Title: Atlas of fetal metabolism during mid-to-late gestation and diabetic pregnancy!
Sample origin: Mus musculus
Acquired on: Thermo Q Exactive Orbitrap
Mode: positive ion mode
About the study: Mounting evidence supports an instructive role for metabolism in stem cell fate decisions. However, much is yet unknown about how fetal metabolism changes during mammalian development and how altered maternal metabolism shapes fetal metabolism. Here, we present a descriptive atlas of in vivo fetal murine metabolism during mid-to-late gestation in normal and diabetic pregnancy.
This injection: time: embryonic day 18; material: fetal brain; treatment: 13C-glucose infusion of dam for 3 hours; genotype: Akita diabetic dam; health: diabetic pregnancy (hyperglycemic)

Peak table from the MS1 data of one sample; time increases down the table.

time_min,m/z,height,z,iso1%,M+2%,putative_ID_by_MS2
1.51,282.2474,9.9e5,-,-,-,
1.51,502.3138,9.5e5,1,35,-,
1.51,84.5084,9.5e5,-,-,-,
1.51,728.5190,7.4e5,1,49,-,
1.51,754.5339,7.3e5,1,48,-,
1.51,81.5053,6.4e5,-,-,-,
1.51,312.3240,6.0e5,-,-,-,
1.51,778.5340,5.2e5,1,52,-,
1.51,438.3767,4.7e5,-,-,-,
1.51,452.3194,4.6e5,-,-,-,
1.51,84.6199,4.3e5,-,-,-,
1.51,619.6102,4.2e5,-,-,-,
1.51,836.6082,4.2e5,-,-,-,
1.51,84.2844,4.1e5,-,-,-,
1.51,396.3089,3.9e5,-,-,-,
1.51,338.3400,3.8e5,-,-,-,
1.51,78.5032,3.6e5,-,-,-,
1.51,902.5731,3.6e5,-,-,-,
1.51,394.3505,3.5e5,-,-,-,
1.51,384.7703,3.5e5,-,-,-,
1.51,301.3198,3.4e5,-,-,-,
1.51,86.9510,3.2e5,-,-,-,
1.51,81.1699,2.7e5,-,-,-,
1.51,327.3353,2.5e5,-,-,-,
1.51,830.5656,2.5e5,-,-,-,
1.51,78.2793,2.4e5,-,-,-,
1.51,391.2821,2.4e5,-,-,-,
1.56,310.3087,2.3e6,1,22,-,
1.56,591.5793,2.2e6,1,36,-,
1.56,563.5021,1.2e6,-,-,-,
1.56,282.2984,1.1e6,-,-,-,
1.56,282.4028,9.2e5,-,-,-,
1.56,563.5115,8.6e5,-,-,-,
1.56,593.5955,8.5e5,1,49,-,
1.56,468.1885,6.6e5,-,-,-,
1.56,466.1733,4.8e5,-,-,-,
1.56,325.3197,4.8e5,-,-,-,
1.56,702.5028,4.0e5,1,63,-,
1.56,350.3246,3.6e5,-,-,-,
1.56,347.2887,3.6e5,-,-,-,
1.56,611.5324,3.6e5,-,-,-,
1.56,323.3042,3.5e5,-,-,-,
1.56,444.3300,3.5e5,-,-,-,
1.56,746.6023,3.2e5,1,58,-,
1.56,142.1220,3.2e5,-,-,-,
1.56,302.2440,3.1e5,-,-,-,
1.56,482.4030,3.1e5,-,-,-,
1.56,563.9021,3.0e5,-,-,-,
1.56,364.3403,2.9e5,-,-,-,
1.56,589.5637,2.8e5,-,-,-,
1.56,91.2858,2.8e5,-,-,-,
1.56,408.3664,2.8e5,-,-,-,
1.56,400.3040,2.8e5,-,-,-,
1.56,718.5708,2.7e5,-,-,-,
1.56,72.0437,2.6e5,-,-,-,
1.56,153.0903,2.6e5,-,-,-,
1.56,746.5653,2.6e5,-,-,-,
1.56,280.3869,2.6e5,-,-,-,
1.56,304.2469,2.3e5,-,-,-,
1.56,509.2767,2.2e5,-,-,-,
1.56,70.8196,2.1e5,-,-,-,
1.61,282.2774,4.7e8,1,20,2,
1.61,563.5482,2.2e8,1,39,-,
1.61,280.2623,1.2e8,1,20,3,
1.61,561.5328,4.3e7,1,40,-,
1.61,299.3041,2.2e7,1,19,-,C18H39N2O+
1.61,565.5623,2.1e7,1,38,7,
1.61,284.2931,1.5e7,1,20,2,
1.61,297.2884,1.3e7,1,17,-,
1.61,298.2725,5.2e6,1,19,-,
1.61,263.2356,3.7e6,1,23,-,C18H31O+
1.61,559.5172,3.1e6,1,41,-,
1.61,265.2512,2.8e6,1,17,-,
1.61,535.5174,2.8e6,1,40,-,
1.61,404.2176,1.1e6,1,23,-,
1.61,511.5175,1.1e6,-,-,-,
1.61,170.1168,9.8e5,-,-,-,
1.61,70.5687,8.9e5,-,-,-,
1.61,243.1815,6.1e5,2,42,-,
1.61,279.1580,5.2e5,-,-,-,
1.61,668.4623,5.0e5,-,-,-,
1.61,540.5521,4.8e5,-,-,-,
1.61,703.5720,4.6e5,1,42,-,
1.61,140.8852,4.4e5,-,-,-,
1.61,488.3562,4.3e5,-,-,-,
1.61,451.1621,4.3e5,-,-,-,
1.61,270.2414,3.8e5,-,-,-,
1.61,563.1873,3.5e5,-,-,-,
1.61,738.5717,2.8e5,1,46,-,
1.61,496.4184,2.2e5,-,-,-,
1.61,70.0649,2.1e5,-,-,-,
1.61,676.4883,2.1e5,-,-,-,
1.66,537.5329,2.6e7,1,38,6,C34H69N2O2+
1.66,256.2622,2.4e7,1,18,1,
1.66,278.2467,4.3e6,1,23,-,
1.66,404.2047,4.3e6,1,27,-,C22H30NO6+
1.66,296.2568,4.2e6,1,19,-,
1.66,294.2412,1.9e6,1,17,-,
1.66,509.5014,1.7e6,1,41,-,
1.66,387.1781,1.3e6,1,25,-,
1.66,387.1911,9.3e5,-,-,-,
1.66,563.5843,8.5e5,-,-,-,
1.66,310.2359,7.5e5,-,-,-,
1.66,245.2251,7.1e5,1,21,26,
1.66,247.2408,6.5e5,1,24,-,
1.66,282.3166,4.5e5,-,-,-,
1.66,198.1843,4.4e5,-,-,-,
1.66,482.3222,4.3e5,-,-,-,
1.66,341.3147,3.7e5,-,-,-,
1.66,83.0848,3.6e5,-,-,-,
1.66,71.0851,3.4e5,-,-,-,
1.66,564.4109,3.4e5,-,-,-,
1.66,316.3193,3.3e5,-,-,-,
1.66,280.1362,3.3e5,-,-,-,
1.66,184.1688,3.1e5,-,-,-,
1.66,281.8989,2.5e5,-,-,-,
1.66,326.3038,2.2e5,-,-,-,
1.71,228.2311,1.8e6,1,14,-,
1.71,316.2829,1.7e6,1,24,-,C18H38NO3+
1.71,314.2673,1.2e6,1,18,-,
1.71,312.2515,8.8e5,1,21,-,
1.71,282.2099,7.5e5,-,-,-,
1.71,563.7026,6.5e5,1,40,-,
1.71,481.4703,6.5e5,1,47,-,
1.71,280.3165,5.4e5,-,-,-,
1.71,292.2256,4.7e5,-,-,-,
1.71,400.3404,4.1e5,-,-,-,
1.71,419.1681,3.5e5,-,-,-,
1.71,191.1632,3.3e5,-,-,-,
1.71,207.1581,2.9e5,-,-,-,
1.71,212.1998,2.7e5,-,-,-,
1.71,219.1862,2.7e5,-,-,-,
1.71,526.2905,2.5e5,-,-,-,
1.71,280.1408,2.5e5,-,-,-,
1.71,420.1994,2.5e5,-,-,-,
1.71,507.4866,2.1e5,-,-,-,
1.76,258.2779,7.9e6,1,15,-,
1.76,163.1321,3.7e6,1,9,-,
1.76,282.3304,2.6e6,1,19,-,
1.76,282.2646,2.1e6,-,-,-,
1.76,524.3686,1.6e6,1,32,-,LPC 18:0; C26H54NO7P [M+H]+
1.76,288.2880,1.5e6,1,20,-,
1.76,282.2216,1.4e6,-,-,-,
1.76,180.1586,1.3e6,-,-,-,
1.76,522.3532,1.1e6,1,27,-,
1.76,200.2000,9.5e5,1,16,-,
1.76,563.6883,7.2e5,1,42,-,
1.76,276.2313,6.1e5,1,19,-,
1.76,292.2386,4.6e5,-,-,-,
1.76,328.2464,4.2e5,-,-,-,
1.76,301.3106,4.0e5,-,-,-,
1.76,512.5211,3.9e5,-,-,-,
1.76,273.2889,2.7e5,-,-,-,
1.76,300.2882,2.5e5,-,-,-,
1.76,308.2205,2.1e5,-,-,-,
1.81,496.3373,5.8e6,1,30,5,LPC 16:0; C24H50NO7P [M+H]+
1.81,186.1481,6.8e5,-,-,-,
1.81,227.1631,6.4e5,-,-,-,
1.81,282.2149,3.5e5,-,-,-,
1.81,330.2624,2.5e5,-,-,-,
1.81,172.1688,2.3e5,-,-,-,
1.86,230.2469,1.7e7,1,13,1,
1.86,241.1899,2.7e6,1,11,-,
1.86,172.1324,2.5e6,1,13,-,C9H18NO2+
1.86,212.1636,4.9e5,-,-,-,
1.86,264.2079,4.6e5,-,-,-,
1.86,494.3218,3.8e5,-,-,-,
1.86,468.3062,2.9e5,-,-,-,
1.86,272.2570,2.4e5,-,-,-,
1.91,135.1010,2.6e6,1,5,-,
1.91,229.1900,1.1e6,-,-,-,
1.91,300.1997,8.1e5,-,-,-,
1.91,165.1114,6.9e5,-,-,-,
1.91,190.1430,6.6e5,-,-,-,
1.91,182.1379,5.0e5,-,-,-,
1.91,170.1532,4.9e5,-,-,-,
1.91,344.2261,3.8e5,-,-,-,
1.91,155.1059,2.5e5,-,-,-,
1.91,188.1638,2.1e5,-,-,-,
1.96,256.1741,1.0e6,-,-,-,
1.96,192.1303,9.3e5,-,-,-,
1.96,239.1475,7.2e5,-,-,-,
1.96,192.0873,5.7e5,-,-,-,
1.96,88.0750,3.7e5,-,-,-,
1.96,302.1948,3.7e5,-,-,-,
1.96,215.1744,3.6e5,-,-,-,
1.96,192.1406,3.6e5,-,-,-,
1.96,290.1944,2.6e5,-,-,-,
2.00,192.1586,1.2e8,1,10,-,Triisopropanolamine; C9H21NO3 [M+H]+
2.00,201.1588,4.0e7,1,10,-,
2.00,184.1325,3.2e6,-,-,-,C10H18NO2+
2.00,256.1296,2.6e6,-,-,-,
2.00,174.1481,1.8e6,1,9,-,
2.00,195.1219,1.6e6,-,-,-,
2.00,160.1325,1.0e6,-,-,-,
2.00,239.1379,8.2e5,-,-,-,
2.00,143.1060,7.7e5,-,-,-,
2.00,152.1275,7.5e5,-,-,-,
2.00,156.1376,7.4e5,-,-,-,
2.00,167.1059,7.4e5,-,-,-,
